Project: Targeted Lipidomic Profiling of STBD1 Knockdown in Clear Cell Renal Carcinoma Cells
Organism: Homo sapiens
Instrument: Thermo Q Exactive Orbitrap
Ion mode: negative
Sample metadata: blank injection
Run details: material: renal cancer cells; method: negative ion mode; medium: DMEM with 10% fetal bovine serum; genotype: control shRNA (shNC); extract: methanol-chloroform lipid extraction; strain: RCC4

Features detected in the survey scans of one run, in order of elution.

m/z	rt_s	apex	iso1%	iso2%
1277.650	401	2.0e4	-	-
956.497	401	1.9e4	-	-
409.311	401	1.9e4	-	-
1205.620	401	1.6e4	-	-
1365.975	401	1.4e4	-	-
226.966	401	9.8e3	-	-
243.953	403	5.1e4	-	-
643.851	403	1.1e4	-	-
678.471	405	2.0e4	-	-
813.491	405	1.2e4	-	-
574.850	405	1.2e4	-	-
221.024	405	1.1e4	-	-
316.897	405	1.0e4	-	-
795.517	406	3.1e4	57	-
207.139	406	1.3e4	-	-
327.218	406	1.1e4	-	-
239.165	406	1.1e4	-	-
257.939	406	9.6e3	-	-
745.503	408	6.8e4	48	-
1066.653	408	3.0e4	-	-
427.859	408	1.1e4	-	-
881.519	410	7.9e4	40	-
564.404	411	6.4e4	30	-
787.523	411	6.0e4	55	-
878.585	411	3.2e4	49	-
855.510	411	3.0e4	53	-
659.515	411	1.8e4	-	-
923.497	411	1.8e4	-	-
991.485	411	1.6e4	-	-
781.488	411	1.4e4	-	-
570.837	411	1.2e4	-	-
253.145	411	1.1e4	-	-
658.812	411	9.7e3	-	-
579.841	411	9.6e3	-	-
499.365	413	1.5e4	-	-
889.517	413	1.1e4	-	-
563.834	413	1.1e4	-	-
638.826	413	9.9e3	-	-
712.839	414	1.2e4	-	-
459.884	414	9.8e3	-	-
299.187	414	9.7e3	-	-
822.536	416	4.0e4	43	-
975.522	416	1.6e4	-	-
241.946	416	1.0e4	-	-
1424.787	418	4.0e4	90	-
845.534	418	1.1e4	-	-
265.951	418	1.1e4	-	-
807.503	419	8.2e4	48	-
790.486	421	5.3e4	40	-
376.904	421	2.1e4	-	-
926.461	421	1.9e4	-	-
794.556	421	1.1e4	-	-
813.538	423	9.5e4	47	-
881.525	423	6.2e4	45	-
411.221	423	3.5e4	-	-
858.474	423	3.1e4	55	-
949.513	423	2.2e4	78	-
279.857	423	2.0e4	-	-
685.530	423	2.0e4	-	-
289.886	423	1.5e4	-	-
662.828	423	1.3e4	-	-
526.850	423	1.3e4	-	-
391.897	423	1.2e4	-	-
312.876	423	1.1e4	-	-
331.176	423	1.1e4	-	-
706.814	423	1.0e4	-	-
534.861	423	1.0e4	-	-
640.425	424	6.7e4	-	-
519.420	424	5.5e4	-	-
560.369	424	5.5e4	-	-
641.429	424	4.8e4	-	-
904.600	424	3.5e4	-	-
562.366	424	3.2e4	-	-
1222.713	424	2.8e4	-	-
735.522	424	2.0e4	-	-
1017.499	424	1.9e4	-	-
848.546	424	1.9e4	-	-
806.499	424	1.7e4	-	-
267.848	424	1.4e4	-	-
594.840	424	1.3e4	-	-
803.509	424	1.3e4	-	-
303.145	424	1.1e4	-	-
247.983	424	1.0e4	-	-
325.203	424	9.6e3	-	-
771.519	426	6.2e4	-	-
925.507	426	4.3e4	61	-
1265.982	426	1.6e4	-	-
395.909	426	1.6e4	-	-
313.202	426	1.4e4	-	-
257.139	427	1.9e4	-	-
832.514	429	3.2e4	-	-
901.508	429	2.7e4	45	-
969.494	429	1.4e4	-	-
345.192	429	1.1e4	-	-
388.859	429	1.1e4	-	-
250.981	429	1.1e4	-	-
772.521	430	3.2e4	35	-
580.867	430	2.0e4	-	-
228.903	430	1.0e4	-	-
1019.510	432	8.2e4	54	-
1087.496	432	7.2e4	36	-
816.501	432	4.3e4	59	-
1135.709	432	2.6e4	64	-
1009.480	432	2.6e4	-	-
568.840	432	2.3e4	-	-
527.872	432	1.1e4	-	-
941.492	434	3.7e4	44	44
918.549	434	3.6e4	-	-
1155.483	434	3.5e4	51	-
1131.128	434	3.0e4	-	-
884.491	434	2.7e4	47	-
1077.467	434	1.9e4	-	-
952.478	434	1.4e4	-	-
314.242	434	1.3e4	-	-
285.909	434	1.1e4	-	-
327.859	434	9.6e3	-	-
798.532	435	3.8e4	40	-
732.483	435	2.2e4	-	-
229.920	435	1.8e4	-	-
364.878	435	1.5e4	-	-
860.848	435	1.3e4	-	-
287.223	435	1.2e4	-	-
323.909	435	1.1e4	-	-
248.955	435	1.1e4	-	-
240.871	435	1.0e4	-	-
706.503	437	1.0e5	41	28
797.534	437	2.8e4	-	-
759.519	437	2.6e4	-	-
977.538	437	2.2e4	-	-
1045.526	437	1.2e4	-	-
522.837	437	1.0e4	-	-
579.841	437	9.7e3	-	-
265.951	437	9.6e3	-	-
248.987	439	2.4e4	-	-
306.938	439	1.8e4	-	-
789.538	439	1.6e4	62	-
269.140	439	9.9e3	-	-
760.492	440	1.8e4	-	-
301.166	440	1.4e4	-	-
366.875	440	1.1e4	-	-
772.802	440	1.0e4	-	-
347.172	440	9.7e3	-	-
719.487	442	3.1e4	-	-
875.419	442	2.5e4	59	77
861.543	442	2.3e4	-	-
726.531	442	1.6e4	-	-
995.511	442	1.3e4	-	-
501.862	442	1.2e4	-	-
562.824	442	1.2e4	-	-
270.216	442	1.2e4	-	-
506.862	442	1.1e4	-	-
253.181	442	1.1e4	-	-
910.506	444	1.8e4	-	-
315.834	444	1.6e4	-	-
928.527	444	1.3e4	-	-
512.879	445	2.1e4	-	-
466.874	445	1.4e4	-	-
312.885	445	1.1e4	-	-
809.518	447	1.5e4	-	-
494.836	447	1.1e4	-	-
732.519	448	8.1e4	35	-
745.504	448	5.0e4	35	-
769.503	448	2.1e4	-	-
748.570	448	1.9e4	-	-
776.537	448	1.9e4	-	-
272.231	448	1.2e4	-	-
438.874	448	1.1e4	-	-
951.521	450	5.0e4	58	-
758.498	450	3.0e4	-	-
869.526	450	2.9e4	-	-
295.228	450	2.4e4	-	-
892.601	450	2.1e4	-	-
853.675	450	2.1e4	-	-
243.124	450	1.8e4	-	-
231.917	450	1.5e4	-	-
239.165	450	1.4e4	-	-
575.864	450	1.3e4	-	-
283.228	450	1.3e4	-	-
247.983	450	9.8e3	-	-
345.192	450	9.7e3	-	-
1032.525	451	1.0e5	59	-
1100.512	451	7.3e4	-	-
886.519	451	4.6e4	42	-
954.508	451	3.2e4	-	-
1019.512	451	2.6e4	-	-
958.517	451	2.5e4	-	-
889.521	451	2.4e4	-	-
636.827	451	2.1e4	-	-
937.515	451	1.7e4	-	-
776.815	451	1.7e4	-	-
211.097	451	1.6e4	-	-
355.158	451	1.4e4	-	-
239.092	451	1.3e4	-	-
267.124	451	1.1e4	-	-
329.234	451	1.0e4	-	-
391.897	451	1.0e4	-	-
721.503	453	9.6e4	-	-
795.518	453	3.7e4	52	-
1236.486	453	2.5e4	-	-
957.509	453	2.1e4	-	-
1365.975	453	2.0e4	-	-
789.490	453	1.3e4	-	-
289.886	453	1.1e4	-	-
211.061	453	1.0e4	-	-
860.538	455	7.1e4	-	-
927.524	455	2.6e4	-	-
570.838	455	1.6e4	-	-
221.024	455	1.5e4	-	-
1265.981	455	1.4e4	-	-
323.909	455	1.2e4	-	-
226.966	455	1.1e4	-	-
370.886	455	1.1e4	-	-
495.847	455	1.0e4	-	-
813.491	455	1.0e4	-	-
253.145	455	9.8e3	-	-
1189.755	456	4.7e4	-	-
686.477	456	1.9e4	-	-
589.901	456	1.1e4	-	-
736.517	458	3.7e4	51	-
1028.507	458	2.2e4	-	-
207.066	458	1.3e4	-	-
485.349	458	1.3e4	-	-
424.380	458	1.3e4	-	-
537.901	458	1.3e4	-	-
563.834	458	1.1e4	-	-
364.878	458	1.1e4	-	-
537.479	460	5.1e4	-	-
547.508	460	4.9e4	-	-
892.532	460	4.7e4	59	-
883.493	460	3.9e4	50	-
960.520	460	2.8e4	-	-
638.826	460	1.2e4	-	-
214.783	460	1.1e4	-	-
847.535	461	7.2e4	50	-
815.506	461	6.2e4	-	-
871.534	461	6.0e4	59	-
953.537	461	5.2e4	61	-
1021.525	461	3.0e4	-	-
1089.513	461	2.2e4	-	-
768.621	461	1.7e4	-	-
1019.468	461	1.6e4	-	-
213.015	461	1.4e4	-	-
501.862	461	1.3e4	-	-
327.218	461	1.2e4	-	-
1382.816	463	9.5e4	68	-
1191.768	463	2.3e4	-	-
210.949	463	2.2e4	-	-
228.160	463	1.5e4	-	-
209.082	463	1.4e4	-	-
317.830	463	1.3e4	-	-
250.981	463	9.6e3	-	-
821.535	464	9.6e4	54	-
718.548	464	7.1e4	-	-
808.513	464	6.9e4	58	-
897.551	464	6.2e4	63	-
708.519	464	5.3e4	37	-
1109.695	464	3.2e4	77	-
444.891	464	2.1e4	-	-
901.472	464	2.0e4	-	-
241.144	464	1.9e4	-	-
986.534	464	1.8e4	-	-
338.198	464	1.1e4	-	-
1207.767	466	6.5e4	113	-
776.528	466	4.3e4	-	-
656.425	466	3.9e4	-	-
869.557	466	3.3e4	-	-
201.149	466	2.4e4	-	-
978.498	466	2.2e4	-	-
229.181	466	1.8e4	-	-
785.516	466	1.1e4	-	-
762.530	468	7.8e4	47	-
909.510	468	5.0e4	63	104
1245.743	468	4.3e4	-	-
1045.485	468	2.6e4	-	-
270.216	468	1.5e4	-	-
952.485	468	1.3e4	-	-
1022.664	469	3.5e4	-	-
474.309	469	2.3e4	-	-
215.868	471	3.4e4	-	-
823.546	471	3.3e4	-	-
231.931	473	9.4e4	-	-
922.513	473	8.2e4	-	-
1148.471	473	7.6e4	-	-
1074.465	473	6.0e4	-	-
975.438	473	5.7e4	-	-
838.518	473	5.1e4	-	-
1142.453	473	4.7e4	-	-
326.221	473	3.7e4	-	-
233.103	473	3.6e4	-	-
271.191	473	3.3e4	-	-
215.165	473	3.3e4	-	-
241.180	473	2.8e4	-	-
299.259	473	2.8e4	-	-
387.239	473	2.4e4	-	-
825.522	474	1.0e5	56	-
1006.479	474	9.3e4	-	-
907.451	474	8.5e4	55	-
1410.262	474	7.9e4	-	-
1002.467	474	6.5e4	58	-
1070.454	474	6.1e4	-	-
875.514	474	5.5e4	-	-
341.233	474	5.2e4	-	-
893.506	474	5.0e4	-	-
238.891	474	4.7e4	-	-
784.514	474	4.0e4	-	-
772.515	474	3.9e4	-	-
213.149	474	3.3e4	-	-
257.819	474	3.3e4	-	-
299.186	474	3.2e4	-	-
315.254	474	3.2e4	-	-
267.197	474	3.0e4	-	-
225.113	474	2.7e4	-	-
225.149	474	2.0e4	-	-
859.535	476	8.9e4	52	-
860.503	476	8.0e4	-	-
222.878	476	2.9e4	-	-
977.538	478	1.0e5	73	-
788.546	478	5.7e4	-	-
221.842	478	5.2e4	-	-
229.920	479	2.2e4	-	-
204.940	479	1.5e4	-	-
830.495	481	7.7e4	51	-
899.484	481	2.9e4	-	-
1107.482	484	4.7e4	-	-
960.477	484	4.5e4	-	-
986.535	484	3.6e4	-	-
371.901	484	2.7e4	-	-
255.160	484	2.3e4	-	-
1087.502	486	1.0e5	71	-
941.498	486	9.7e4	-	-
1039.497	486	8.6e4	-	-
1043.594	486	6.8e4	-	-
964.574	486	6.0e4	-	-
1149.473	486	5.0e4	-	-
699.478	486	4.6e4	-	-
473.304	486	4.0e4	-	-
1014.501	486	3.9e4	-	-
362.941	486	3.6e4	-	-
269.155	486	3.5e4	-	-
892.490	487	1.1e5	70	32
764.556	487	1.0e5	-	-
361.163	487	8.9e4	-	-
918.548	487	6.6e4	-	-
225.897	487	4.5e4	-	-
201.149	487	3.6e4	-	-
367.907	487	2.9e4	-	-
547.233	489	1.0e5	-	-
421.227	489	1.0e5	-	-
239.903	489	1.0e5	-	-
242.176	489	9.8e4	-	-
383.353	489	8.5e4	-	-
239.949	489	6.6e4	-	-
335.891	489	4.1e4	-	-
377.273	489	4.0e4	-	-
289.886	489	3.9e4	-	-
241.144	489	3.8e4	-	-
221.024	489	3.1e4	-	-
761.533	490	7.4e4	-	-
261.134	490	5.9e4	-	-
255.196	490	2.4e4	-	-
221.154	492	8.9e4	-	-
740.500	492	8.2e4	-	-
311.223	492	4.1e4	-	-
799.628	494	1.0e5	-	-
1054.588	494	9.5e4	73	-
909.588	494	8.0e4	82	-
1090.515	494	7.4e4	-	-
842.595	494	6.4e4	-	-
787.548	494	6.3e4	-	-
285.207	494	5.3e4	-	-
367.264	494	5.2e4	-	-
283.170	494	4.7e4	-	-
1011.493	494	4.4e4	-	-
808.488	494	4.4e4	-	-
1521.278	495	7.4e4	-	-
720.223	495	6.3e4	-	-
849.619	495	5.5e4	-	-
381.280	495	4.8e4	-	-
491.359	495	4.4e4	-	-
339.233	495	3.9e4	-	-
230.955	495	3.5e4	-	-
233.102	495	3.4e4	-	-
955.496	495	3.4e4	-	-
659.513	497	8.6e4	-	-
976.571	497	8.1e4	-	-
899.564	497	7.7e4	-	-
896.616	497	5.9e4	-	-
227.128	497	4.5e4	-	-
257.212	497	2.5e4	-	-
560.516	499	7.3e4	-	-
239.129	500	2.8e4	-	-
834.500	502	9.3e4	-	-
1048.495	502	9.0e4	40	-
782.495	502	8.6e4	43	-
902.491	502	6.6e4	-	-
830.495	502	6.5e4	-	-
906.503	502	5.5e4	-	-
828.507	502	5.1e4	-	-
918.473	502	4.6e4	-	-
1038.464	502	4.2e4	-	-
